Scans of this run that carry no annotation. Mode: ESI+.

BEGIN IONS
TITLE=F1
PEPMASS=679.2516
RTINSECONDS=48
337.0428 5
337.1051 45
338.1082 9
365.1370 100
366.1446 19
END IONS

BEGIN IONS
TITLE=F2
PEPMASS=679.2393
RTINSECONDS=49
337.1079 53
338.1109 12
365.1346 100
366.1415 17
END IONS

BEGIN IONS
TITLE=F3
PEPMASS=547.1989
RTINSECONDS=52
233.0756 18
337.1044 100
338.1081 19
339.1058 4
END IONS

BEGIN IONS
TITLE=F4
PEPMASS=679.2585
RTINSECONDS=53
337.1049 47
338.1119 11
365.1335 100
366.1389 25
END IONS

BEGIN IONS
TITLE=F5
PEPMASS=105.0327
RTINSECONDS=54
77.0375 12
105.0347 100
END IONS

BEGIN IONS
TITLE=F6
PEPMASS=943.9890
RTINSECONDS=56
339.2125 4
424.9612 7
454.9464 4
475.9170 3
525.9615 2
629.9436 4
661.3298 2
733.9227 4
747.4065 3
772.9910 4
901.9310 8
902.0026 4
940.9194 4
943.9885 100
END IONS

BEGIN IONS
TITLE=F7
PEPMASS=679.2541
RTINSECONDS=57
337.1075 48
338.1055 12
365.1374 100
366.1366 18
END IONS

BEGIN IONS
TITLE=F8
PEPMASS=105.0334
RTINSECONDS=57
104.0703 8
105.0014 23
105.0337 100
105.0696 11
END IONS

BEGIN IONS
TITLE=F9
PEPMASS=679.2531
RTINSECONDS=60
337.1029 55
338.1074 8
365.1349 100
366.1421 18
END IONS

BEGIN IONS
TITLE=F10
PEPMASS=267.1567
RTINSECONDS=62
98.1012 25
189.1117 29
215.0268 44
233.0316 21
247.2333 16
249.1135 21
260.1088 14
267.1565 100
END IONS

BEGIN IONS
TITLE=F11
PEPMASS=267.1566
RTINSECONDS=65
139.1118 14
146.0250 16
169.0961 31
174.9836 29
227.0426 19
233.1039 18
239.0634 16
245.0287 24
245.1123 13
251.0932 20
251.2495 22
263.0826 24
267.1580 100
END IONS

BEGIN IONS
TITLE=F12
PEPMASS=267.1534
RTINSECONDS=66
95.0843 92
127.0699 89
171.1149 74
233.1190 34
239.1470 54
247.0723 51
248.2482 100
251.1923 82
END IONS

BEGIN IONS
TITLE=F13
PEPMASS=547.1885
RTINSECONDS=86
233.0774 15
337.0145 5
337.1057 100
338.1071 21
END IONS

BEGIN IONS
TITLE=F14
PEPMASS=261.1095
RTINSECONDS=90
84.9522 89
110.1073 96
139.0660 89
203.0562 63
211.0614 66
243.0312 100
END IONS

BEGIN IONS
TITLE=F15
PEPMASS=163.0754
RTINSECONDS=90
105.0184 17
105.0340 16
106.2149 3
163.0786 100
END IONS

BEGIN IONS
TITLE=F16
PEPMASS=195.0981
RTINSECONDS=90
164.0072 15
195.0977 100
END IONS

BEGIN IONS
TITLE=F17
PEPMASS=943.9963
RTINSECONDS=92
233.0779 8
235.9147 5
366.3405 6
368.3593 6
371.0952 5
399.1331 6
402.7845 6
476.2644 7
525.9138 10
561.1779 3
665.2505 6
677.9412 5
677.9867 5
688.7695 8
702.9003 3
727.9540 8
789.9023 4
943.9832 100
END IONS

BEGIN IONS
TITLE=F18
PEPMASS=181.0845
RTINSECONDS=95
97.9941 5
141.9440 28
145.9362 10
159.9596 44
181.0824 100
END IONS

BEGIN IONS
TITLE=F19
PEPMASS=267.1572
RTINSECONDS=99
105.0348 12
193.0447 21
209.1166 20
215.0229 13
245.0602 4
248.0907 12
249.1362 15
249.1595 13
257.2480 11
261.1035 12
267.1598 100
END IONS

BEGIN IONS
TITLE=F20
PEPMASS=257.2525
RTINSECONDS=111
98.0914 27
119.0645 18
135.0522 17
143.0970 22
163.0743 58
164.0773 18
189.0041 5
199.1779 27
201.1922 19
205.0093 20
213.2135 9
239.1241 15
239.1534 20
246.2242 13
247.1034 21
249.0376 12
257.2502 100
END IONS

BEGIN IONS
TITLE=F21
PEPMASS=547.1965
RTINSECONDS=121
233.0782 18
337.1039 100
338.1082 15
END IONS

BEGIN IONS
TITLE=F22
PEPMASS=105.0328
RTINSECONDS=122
105.0105 18
105.0342 100
END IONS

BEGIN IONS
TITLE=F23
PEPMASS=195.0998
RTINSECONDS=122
189.0453 9
195.1003 100
END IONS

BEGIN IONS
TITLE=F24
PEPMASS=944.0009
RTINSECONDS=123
269.1401 3
431.0953 5
523.9628 4
533.2553 4
565.8845 7
565.9921 7
569.2571 7
632.4963 5
661.3182 5
664.0173 4
671.1434 4
678.9717 6
721.0989 6
769.6830 4
789.9420 4
791.9850 5
901.9908 4
943.9974 100
END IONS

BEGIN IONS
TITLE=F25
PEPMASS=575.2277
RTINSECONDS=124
233.0777 7
243.1021 5
261.1008 21
337.1044 46
338.0988 12
365.1377 100
366.1498 15
END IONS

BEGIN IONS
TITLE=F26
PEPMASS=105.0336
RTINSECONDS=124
104.0730 9
104.9925 15
105.0152 15
105.0326 100
END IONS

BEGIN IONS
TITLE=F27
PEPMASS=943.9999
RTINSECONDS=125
301.1627 7
321.9328 6
339.2265 8
340.8813 7
368.4396 10
424.9234 11
434.0088 12
465.1040 7
485.8963 5
632.0484 6
634.2372 5
663.3210 5
664.3555 6
677.9620 7
791.0282 6
810.9653 7
852.9502 5
943.9990 100
END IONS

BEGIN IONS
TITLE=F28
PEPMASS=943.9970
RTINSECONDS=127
149.0466 7
320.8904 7
324.7484 3
356.2303 4
455.9330 7
465.8217 3
505.0801 4
556.0108 3
565.2145 4
605.0525 6
637.9891 6
663.2595 3
731.7873 4
735.0440 5
901.9957 6
904.0268 3
914.8657 4
943.9930 100
END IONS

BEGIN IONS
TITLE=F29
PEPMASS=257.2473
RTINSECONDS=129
97.0676 54
151.1390 100
163.0777 81
172.1377 60
187.1670 69
205.1463 78
215.0022 97
215.0305 73
223.1349 79
235.7333 18
239.1283 67
247.0725 79
END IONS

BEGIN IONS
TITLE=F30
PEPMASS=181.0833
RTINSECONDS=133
105.0330 28
125.1279 9
134.1003 14
157.9697 8
159.9297 11
175.0113 14
181.0813 100
END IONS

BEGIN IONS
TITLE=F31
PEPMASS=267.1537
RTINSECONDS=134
109.0984 88
199.1674 100
217.0875 49
249.0932 70
END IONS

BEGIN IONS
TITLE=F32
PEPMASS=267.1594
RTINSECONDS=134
105.0344 83
121.1015 23
170.0630 37
185.1309 94
197.0132 83
241.0641 79
243.0536 63
249.1639 98
261.1223 100
265.1482 85
265.2666 85
END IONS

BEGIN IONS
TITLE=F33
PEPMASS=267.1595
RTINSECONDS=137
105.0300 100
160.9926 54
167.1043 44
207.1150 47
215.0240 36
221.9664 31
233.0654 29
240.0024 37
245.0482 52
249.1453 67
251.0535 44
251.2022 20
261.1110 69
265.1735 38
265.2663 34
END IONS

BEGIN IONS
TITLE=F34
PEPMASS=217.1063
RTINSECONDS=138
105.0314 81
106.0378 19
143.9971 19
157.0803 14
180.1468 19
183.0993 19
197.0159 16
198.1210 26
201.0954 20
215.0240 51
217.1076 100
END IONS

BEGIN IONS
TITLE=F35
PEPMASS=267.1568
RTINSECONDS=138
107.0529 27
155.0559 22
159.1074 36
160.9937 19
181.1265 26
209.1153 15
214.9952 15
243.0296 17
243.0704 19
247.0776 20
249.0384 16
249.1368 28
250.2021 14
251.2019 18
251.9939 13
263.0560 16
264.9448 15
267.1543 100
END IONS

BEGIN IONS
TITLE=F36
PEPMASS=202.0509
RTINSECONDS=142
174.1166 15
183.1047 23
184.1202 12
202.0511 100
END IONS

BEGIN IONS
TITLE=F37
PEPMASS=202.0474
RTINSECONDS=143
146.9594 10
148.1203 15
167.1015 14
179.0117 16
183.1181 19
185.1302 13
202.0467 100
END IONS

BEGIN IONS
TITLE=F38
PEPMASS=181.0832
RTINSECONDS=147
95.0505 30
97.9742 30
159.9602 5
163.1233 33
165.0894 27
173.0368 25
181.0827 100
END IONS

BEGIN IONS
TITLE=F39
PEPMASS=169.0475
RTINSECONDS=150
95.0831 100
97.0624 39
103.0297 64
125.0811 41
141.0530 78
146.9573 41
END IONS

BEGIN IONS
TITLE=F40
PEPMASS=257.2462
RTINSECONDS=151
103.0718 15
164.0655 13
203.1903 24
212.1601 22
215.0601 34
215.1839 21
221.2142 13
229.0945 14
238.2378 18
239.1297 19
240.1336 19
247.0645 21
247.0838 24
257.2459 100
END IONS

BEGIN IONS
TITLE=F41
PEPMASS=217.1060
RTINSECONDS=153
105.0323 100
116.0003 31
143.9978 44
147.1203 28
160.9757 33
173.0642 19
176.1039 39
197.0207 42
215.0087 28
END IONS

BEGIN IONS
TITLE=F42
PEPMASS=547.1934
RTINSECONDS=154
233.0789 12
337.1039 100
338.1068 16
END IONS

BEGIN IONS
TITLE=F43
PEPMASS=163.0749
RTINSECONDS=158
105.0344 100
106.0368 16
END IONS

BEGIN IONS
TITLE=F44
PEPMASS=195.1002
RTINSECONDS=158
145.0147 87
189.0177 100
END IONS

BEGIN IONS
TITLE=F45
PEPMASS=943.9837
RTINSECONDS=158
258.9612 5
296.8682 5
328.1927 4
335.0492 5
337.0783 2
407.0407 4
422.8705 3
480.4482 6
523.9470 5
525.1343 4
527.9798 4
633.3222 5
657.9724 3
664.3486 4
692.9390 5
827.0459 2
942.0038 6
943.9919 100
END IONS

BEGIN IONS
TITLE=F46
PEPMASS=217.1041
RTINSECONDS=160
105.0309 37
106.0380 20
115.9904 12
129.1101 5
160.9809 11
162.8204 3
163.1570 5
179.0035 14
195.0545 18
197.0083 27
214.9846 10
215.0257 14
217.1043 100
END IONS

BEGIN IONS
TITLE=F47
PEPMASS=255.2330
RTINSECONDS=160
93.0603 29
105.0378 33
106.0399 27
111.1193 23
135.1171 18
143.1004 20
163.0790 37
188.1318 24
215.2131 20
219.2197 16
228.0988 16
231.0323 15
233.0605 19
237.2223 100
239.0823 16
245.0706 18
247.0832 19
249.0320 18
END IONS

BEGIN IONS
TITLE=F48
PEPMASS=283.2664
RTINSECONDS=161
97.0941 11
100.9574 15
109.1044 25
125.0926 12
126.1046 12
127.1089 12
129.1215 12
143.1052 18
167.1474 13
171.1432 29
195.1786 16
196.1865 13
237.1629 12
241.2258 11
247.2441 33
261.0760 15
265.2493 100
266.2694 16
END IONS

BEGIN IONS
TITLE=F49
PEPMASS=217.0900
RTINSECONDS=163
105.0339 100
158.0893 27
182.1451 38
210.9925 26
215.0249 86
215.2011 27
END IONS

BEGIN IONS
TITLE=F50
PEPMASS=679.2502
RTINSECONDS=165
337.1040 58
338.1061 12
365.1348 100
366.1400 25
END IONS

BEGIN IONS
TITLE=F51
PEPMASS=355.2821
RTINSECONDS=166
163.0542 80
195.1053 37
196.8966 85
205.0854 60
263.1393 69
281.1650 100
283.0904 65
295.0689 67
303.1696 49
336.1901 87
337.0681 16
342.9496 53
END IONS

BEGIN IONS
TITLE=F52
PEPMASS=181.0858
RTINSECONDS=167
81.0679 30
89.9416 17
98.1085 7
109.0978 21
123.0456 24
135.1212 16
147.1164 11
151.0196 39
155.0731 9
159.9671 21
163.0718 33
163.0972 35
181.0831 100
END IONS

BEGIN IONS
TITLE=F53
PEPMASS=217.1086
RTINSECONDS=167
105.0171 55
105.0365 40
160.9777 48
178.9922 30
181.1293 41
197.0176 100
198.1447 46
214.9898 16
215.0323 44
END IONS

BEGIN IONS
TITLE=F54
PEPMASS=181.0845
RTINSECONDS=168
91.0569 12
107.0678 25
113.9629 14
122.0994 5
141.9535 21
153.9492 13
159.9552 34
163.1084 13
178.1105 22
181.0807 100
END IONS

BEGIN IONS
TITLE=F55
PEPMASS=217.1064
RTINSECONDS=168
105.0300 100
107.0805 14
176.9899 15
181.1116 23
215.0212 17
217.1101 90
END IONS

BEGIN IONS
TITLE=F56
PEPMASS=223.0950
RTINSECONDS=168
87.0432 99
109.0970 100
204.0723 56
207.1648 56
END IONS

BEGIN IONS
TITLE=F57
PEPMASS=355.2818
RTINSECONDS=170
109.1012 14
149.0500 12
154.1495 5
191.0176 13
193.0694 17
201.0691 13
225.1097 19
244.0686 4
274.9888 15
277.0770 18
286.1570 20
303.1874 21
311.0339 15
312.0418 11
345.2424 15
353.1150 8
355.2830 100
END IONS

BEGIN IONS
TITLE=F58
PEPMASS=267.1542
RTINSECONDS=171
105.0346 5
111.1235 4
179.9521 15
221.7482 6
223.1769 21
231.1290 15
245.0387 12
249.1429 13
251.1951 22
261.0909 13
263.0894 17
265.1325 18
267.1505 100
END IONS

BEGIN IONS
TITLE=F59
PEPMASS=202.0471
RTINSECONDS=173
111.0829 17
159.9417 12
177.0924 8
183.1012 14
186.9629 10
187.0966 12
202.0492 100
END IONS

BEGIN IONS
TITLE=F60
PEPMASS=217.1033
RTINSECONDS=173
99.0493 17
104.9962 16
105.0323 100
160.9886 9
181.1266 15
195.0432 7
196.9870 33
214.9841 14
215.0016 21
215.0269 26
217.1034 47
END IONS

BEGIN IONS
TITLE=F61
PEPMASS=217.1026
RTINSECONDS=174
105.0290 48
125.0623 22
169.9463 16
180.1194 25
197.0056 11
198.9604 14
199.1007 11
199.1505 21
204.0528 30
214.9947 18
215.0228 47
217.1036 100
END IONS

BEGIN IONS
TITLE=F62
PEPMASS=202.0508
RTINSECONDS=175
134.9655 11
139.1108 10
176.9695 17
183.9966 14
200.0430 9
202.0498 100
END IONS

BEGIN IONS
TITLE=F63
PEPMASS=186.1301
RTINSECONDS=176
97.0305 32
124.0898 47
145.9202 57
163.0246 56
163.1188 85
169.0857 100
END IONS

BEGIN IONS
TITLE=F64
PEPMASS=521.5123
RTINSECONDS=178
166.0275 31
229.9194 33
233.0751 26
234.0879 26
257.0371 30
271.0850 25
276.1186 28
283.1587 28
337.0966 100
338.0909 25
363.0714 28
365.1396 32
395.4754 33
400.1195 24
428.8905 28
454.9352 28
507.4664 36
507.9844 24
END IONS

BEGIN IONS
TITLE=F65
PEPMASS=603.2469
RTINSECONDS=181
245.0639 10
261.1093 35
262.0884 7
289.1443 9
291.1257 9
305.1209 8
337.0831 21
337.1077 17
339.1992 35
365.1403 100
365.1871 11
366.0913 13
366.1146 13
366.1375 13
366.2083 9
421.2600 9
424.8909 11
527.0263 8
END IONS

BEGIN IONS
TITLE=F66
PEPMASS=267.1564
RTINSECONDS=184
85.1036 24
123.1132 19
182.9704 7
185.7780 10
193.1153 15
207.1419 28
226.0296 17
229.0751 15
243.0536 14
245.0096 25
247.0366 16
251.1120 19
251.2306 23
262.0947 21
262.9788 12
262.9984 15
265.2500 16
267.1532 100
END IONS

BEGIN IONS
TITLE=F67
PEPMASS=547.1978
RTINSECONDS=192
233.0802 11
337.0270 5
337.1048 100
338.1062 14
END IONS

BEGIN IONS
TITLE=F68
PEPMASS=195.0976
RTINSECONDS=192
105.0151 15
135.0744 7
195.0966 100
END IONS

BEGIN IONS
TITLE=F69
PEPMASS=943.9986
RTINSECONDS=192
337.0879 41
353.0928 43
453.9428 100
469.0620 51
501.1879 66
526.0392 41
544.9599 51
555.2503 66
565.9504 67
599.1992 61
606.1884 76
630.1232 54
634.0449 41
663.3331 67
692.1124 50
706.1946 47
901.9399 60
937.8086 60
END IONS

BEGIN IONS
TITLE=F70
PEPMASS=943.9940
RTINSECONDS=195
319.1836 5
337.1141 7
364.9839 5
365.9859 8
377.8861 7
382.9962 8
409.8433 5
442.4778 12
475.0724 5
499.2227 9
535.1866 7
601.3179 6
625.1497 9
663.3657 6
790.9335 6
845.2334 6
901.9977 12
943.9995 100
END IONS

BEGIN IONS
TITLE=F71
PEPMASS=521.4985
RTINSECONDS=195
201.0816 29
227.9266 31
229.9175 26
236.9672 25
241.1606 23
247.0749 21
261.1021 24
311.2484 21
315.1961 21
337.1069 100
352.1939 24
362.1218 29
365.1335 50
452.9548 32
480.4991 30
507.5107 38
509.8791 31
518.4508 25
END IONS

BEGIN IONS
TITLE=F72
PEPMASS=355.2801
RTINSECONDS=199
201.0485 92
233.0711 98
271.7337 76
280.2366 80
287.1265 84
313.0667 98
330.0251 80
330.0783 100
330.2235 72
333.0561 88
353.1131 82
353.2094 86
353.2710 100
END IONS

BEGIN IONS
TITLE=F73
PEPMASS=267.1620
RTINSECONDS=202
99.9961 77
143.1132 100
149.0916 84
167.1065 70
185.0183 56
198.0188 96
217.0634 81
223.1289 73
225.1411 57
228.8590 93
235.0777 76
245.0462 54
247.2503 76
249.1102 74
255.0497 90
262.1141 57
263.0815 91
265.1565 81
END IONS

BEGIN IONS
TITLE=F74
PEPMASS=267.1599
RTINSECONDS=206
99.1084 22
119.0741 14
123.0739 20
189.0369 12
192.0788 17
225.2225 5
227.0396 28
243.1088 20
265.2629 16
267.1634 100
END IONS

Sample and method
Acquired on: maXis
Sample: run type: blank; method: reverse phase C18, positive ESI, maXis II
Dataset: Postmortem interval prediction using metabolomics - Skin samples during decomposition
